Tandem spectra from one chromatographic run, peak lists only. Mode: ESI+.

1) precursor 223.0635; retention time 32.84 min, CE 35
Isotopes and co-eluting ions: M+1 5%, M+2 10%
M/Z | rel_int
183.0585 | 4
207.0764 | 100
208.1606 | 20
209.0603 | 9

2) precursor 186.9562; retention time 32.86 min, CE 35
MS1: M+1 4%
M/Z | rel_int
97.0366 | 14
114.9999 | 28
125.0297 | 24
129.0567 | 9
142.9805 | 22
145.9726 | 100
163.8727 | 8

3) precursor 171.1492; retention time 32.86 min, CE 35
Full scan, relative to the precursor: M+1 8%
M/Z | rel_int
111.1518 | 6
112.1228 | 6
113.0690 | 15
127.1080 | 7
139.0047 | 3
153.1868 | 100

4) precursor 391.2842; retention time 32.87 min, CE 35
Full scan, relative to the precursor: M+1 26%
M/Z | rel_int
149.0742 | 100
167.0718 | 22
278.1997 | 4
278.9453 | 23
341.2480 | 9
342.2831 | 16
373.2538 | 12

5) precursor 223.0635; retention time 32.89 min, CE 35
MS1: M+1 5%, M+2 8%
M/Z | rel_int
182.9660 | 3
207.0647 | 100
208.1316 | 20
209.0487 | 8

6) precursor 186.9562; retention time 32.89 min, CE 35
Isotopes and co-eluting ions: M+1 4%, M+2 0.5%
M/Z | rel_int
97.1178 | 18
114.9781 | 30
125.0070 | 26
129.0788 | 10
143.0185 | 23
145.9444 | 100
163.9654 | 8

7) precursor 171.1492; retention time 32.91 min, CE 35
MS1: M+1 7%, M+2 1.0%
M/Z | rel_int
89.1183 | 100
130.1507 | 5

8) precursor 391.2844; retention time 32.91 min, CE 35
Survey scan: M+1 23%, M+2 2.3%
M/Z | rel_int
149.0827 | 100
167.1126 | 21
259.9903 | 7
278.9681 | 34
341.2839 | 9
342.2372 | 10
355.7860 | 5
373.2590 | 4

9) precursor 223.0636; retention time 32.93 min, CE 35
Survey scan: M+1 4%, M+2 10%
M/Z | rel_int
207.0690 | 100
208.0634 | 20
209.0448 | 10

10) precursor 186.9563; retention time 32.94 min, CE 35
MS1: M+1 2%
M/Z | rel_int
97.0514 | 14
115.0322 | 28
125.0041 | 23
129.0895 | 8
143.1290 | 20
145.9671 | 100
163.9324 | 7

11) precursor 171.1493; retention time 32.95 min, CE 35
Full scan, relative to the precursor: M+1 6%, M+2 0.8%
M/Z | rel_int
73.0487 | 24
92.9916 | 4
114.1227 | 3
126.0879 | 4
127.0753 | 3
129.0247 | 18
130.0846 | 46
148.1416 | 9
149.9971 | 13
153.1075 | 100
159.0871 | 5

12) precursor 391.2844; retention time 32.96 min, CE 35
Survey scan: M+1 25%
M/Z | rel_int
149.0909 | 100
166.9747 | 32
278.8387 | 41
328.3377 | 3
341.2274 | 10
342.3032 | 19
356.3248 | 3
360.2038 | 4
373.3342 | 7

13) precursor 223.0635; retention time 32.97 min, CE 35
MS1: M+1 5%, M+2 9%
M/Z | rel_int
207.1063 | 100
208.0786 | 17
209.0507 | 9

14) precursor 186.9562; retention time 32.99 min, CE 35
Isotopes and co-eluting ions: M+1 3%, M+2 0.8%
M/Z | rel_int
115.0527 | 27
125.0084 | 25
129.0067 | 9
142.9651 | 24
145.9832 | 100
164.0038 | 8

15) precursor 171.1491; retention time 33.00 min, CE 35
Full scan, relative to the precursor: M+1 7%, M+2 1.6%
M/Z | rel_int
95.0294 | 3
101.1216 | 19
109.0296 | 17
114.1053 | 3
129.1555 | 12
129.9973 | 80
135.1812 | 28
141.0818 | 12
148.0990 | 5
151.1666 | 4
153.0558 | 100
154.1255 | 5
155.9639 | 5
162.0754 | 19

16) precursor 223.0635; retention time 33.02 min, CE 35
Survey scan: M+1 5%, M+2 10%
M/Z | rel_int
207.0797 | 100
208.0814 | 18
209.0265 | 9

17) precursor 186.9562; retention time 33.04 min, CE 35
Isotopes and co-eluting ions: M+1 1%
M/Z | rel_int
97.0378 | 16
114.9866 | 24
125.0031 | 21
128.9660 | 10
143.1120 | 19
145.9602 | 100
163.8872 | 7

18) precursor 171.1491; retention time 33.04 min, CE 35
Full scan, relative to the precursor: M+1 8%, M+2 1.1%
M/Z | rel_int
79.0109 | 5
83.1116 | 11
89.9862 | 5
92.8983 | 3
113.1051 | 6
123.0585 | 5
123.8366 | 6
130.1699 | 100
135.1659 | 14
139.1687 | 20
143.0444 | 35
150.0243 | 34
159.0527 | 47
160.0579 | 5
162.2046 | 7

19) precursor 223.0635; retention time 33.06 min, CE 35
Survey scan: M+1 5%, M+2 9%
M/Z | rel_int
207.0766 | 100
208.0565 | 21
209.0632 | 9

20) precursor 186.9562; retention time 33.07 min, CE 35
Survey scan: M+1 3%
M/Z | rel_int
97.0086 | 16
115.0273 | 29
125.0516 | 22
129.1159 | 8
142.9905 | 24
145.9630 | 100
163.9157 | 9

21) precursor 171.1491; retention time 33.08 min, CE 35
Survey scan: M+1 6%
M/Z | rel_int
85.0837 | 4
111.0801 | 17
125.1457 | 8
127.0932 | 10
129.0774 | 19
130.0559 | 73
142.1491 | 7
142.8941 | 7
148.1439 | 4
150.0957 | 17
150.8406 | 8
153.1600 | 100
156.1725 | 7

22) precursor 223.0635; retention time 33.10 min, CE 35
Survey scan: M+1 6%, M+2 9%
M/Z | rel_int
207.0997 | 100
208.0888 | 18
209.0443 | 10

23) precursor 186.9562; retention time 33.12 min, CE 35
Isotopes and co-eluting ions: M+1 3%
M/Z | rel_int
97.0338 | 15
115.0024 | 26
124.9817 | 21
129.1078 | 9
142.9111 | 23
146.0332 | 100
163.8819 | 6

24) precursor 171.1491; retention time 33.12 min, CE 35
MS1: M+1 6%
M/Z | rel_int
73.0283 | 46
83.1087 | 5
99.0368 | 5
111.1106 | 14
113.0551 | 10
113.8619 | 4
125.1439 | 18
127.1312 | 22
129.1744 | 48
130.0851 | 79
141.1413 | 13
143.1772 | 17
147.8666 | 4
153.1575 | 100
155.1770 | 6
155.9441 | 5
161.8396 | 15

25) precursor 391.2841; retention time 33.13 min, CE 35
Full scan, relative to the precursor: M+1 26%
M/Z | rel_int
149.1121 | 100
167.0873 | 19
279.0522 | 31
341.2412 | 13
342.3408 | 12
356.0135 | 4
360.2048 | 5
373.2579 | 9

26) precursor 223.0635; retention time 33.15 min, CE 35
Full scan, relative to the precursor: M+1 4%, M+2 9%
M/Z | rel_int
207.0516 | 100
208.1328 | 20
209.1131 | 9

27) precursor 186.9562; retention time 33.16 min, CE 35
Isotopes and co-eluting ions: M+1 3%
M/Z | rel_int
97.0829 | 16
114.9732 | 26
125.0489 | 27
129.1392 | 7
142.9454 | 23
145.9782 | 100
163.8971 | 7

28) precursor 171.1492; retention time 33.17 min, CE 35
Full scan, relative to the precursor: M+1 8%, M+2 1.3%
M/Z | rel_int
89.1121 | 100
130.1501 | 3
153.1568 | 5

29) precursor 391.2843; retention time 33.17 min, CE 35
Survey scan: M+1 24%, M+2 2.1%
M/Z | rel_int
149.0994 | 100
167.0876 | 20
278.9484 | 26
341.1848 | 8
342.3123 | 16
356.1061 | 4
373.2574 | 6
374.1943 | 3

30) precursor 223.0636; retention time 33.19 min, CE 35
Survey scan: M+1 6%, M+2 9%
M/Z | rel_int
207.0917 | 100
208.0556 | 20
209.0390 | 10

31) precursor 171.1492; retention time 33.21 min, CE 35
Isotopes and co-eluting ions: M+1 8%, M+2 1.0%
M/Z | rel_int
97.0652 | 8
113.1018 | 5
129.1450 | 25
130.1366 | 100
143.0720 | 35
155.9293 | 3
159.0326 | 6
169.2080 | 6

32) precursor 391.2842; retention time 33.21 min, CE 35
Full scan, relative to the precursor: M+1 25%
M/Z | rel_int
149.1472 | 100
167.0868 | 25
260.0207 | 7
260.8109 | 6
278.9254 | 32
341.2508 | 10
342.2726 | 19
356.1184 | 3
372.9443 | 9

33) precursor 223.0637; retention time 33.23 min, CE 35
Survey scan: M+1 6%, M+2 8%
M/Z | rel_int
207.0555 | 100
208.1218 | 21
209.0911 | 8

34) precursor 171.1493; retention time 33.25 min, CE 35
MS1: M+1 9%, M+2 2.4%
M/Z | rel_int
92.1180 | 14
94.9077 | 12
98.9116 | 21
101.0898 | 63
107.1028 | 5
114.1240 | 8
123.0933 | 4
124.9626 | 72
127.8987 | 4
129.0987 | 47
134.1298 | 14
141.1332 | 26
142.1657 | 10
143.0925 | 100
150.0989 | 53
151.0435 | 20
156.2040 | 18
157.0145 | 7
160.0994 | 7
161.0061 | 11
166.1968 | 25
166.9713 | 11

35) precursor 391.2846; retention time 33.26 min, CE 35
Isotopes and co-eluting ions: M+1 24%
M/Z | rel_int
149.0559 | 100
167.1401 | 23
260.2864 | 8
279.0750 | 29
355.9127 | 3
373.0723 | 5
373.8786 | 7

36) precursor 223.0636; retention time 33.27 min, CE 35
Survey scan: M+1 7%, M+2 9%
M/Z | rel_int
207.0464 | 100
208.0866 | 19
209.0278 | 8

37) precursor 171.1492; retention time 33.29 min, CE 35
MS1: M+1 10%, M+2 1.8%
M/Z | rel_int
89.1204 | 100
130.1362 | 4
153.1450 | 6

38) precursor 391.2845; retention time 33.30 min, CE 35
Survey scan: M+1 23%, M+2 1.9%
M/Z | rel_int
149.0495 | 100
166.9698 | 29
259.9147 | 7
278.9500 | 28
341.1675 | 12
342.3424 | 19
349.8070 | 4
356.0155 | 6
358.9964 | 4
373.2815 | 9
374.3323 | 5

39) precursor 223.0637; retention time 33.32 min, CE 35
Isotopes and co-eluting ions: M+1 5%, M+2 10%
M/Z | rel_int
207.0795 | 100
208.0732 | 19
209.0342 | 9

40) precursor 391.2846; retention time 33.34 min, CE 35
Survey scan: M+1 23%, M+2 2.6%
M/Z | rel_int
149.0661 | 100
166.9789 | 29
278.9552 | 39
341.2846 | 11
342.2632 | 13
360.0958 | 5
372.3790 | 3
373.1784 | 4

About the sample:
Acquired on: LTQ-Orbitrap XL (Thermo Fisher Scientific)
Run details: a blank or control run
Data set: Physcomitrella patens metabolite analysis using stable isotopes
Accession: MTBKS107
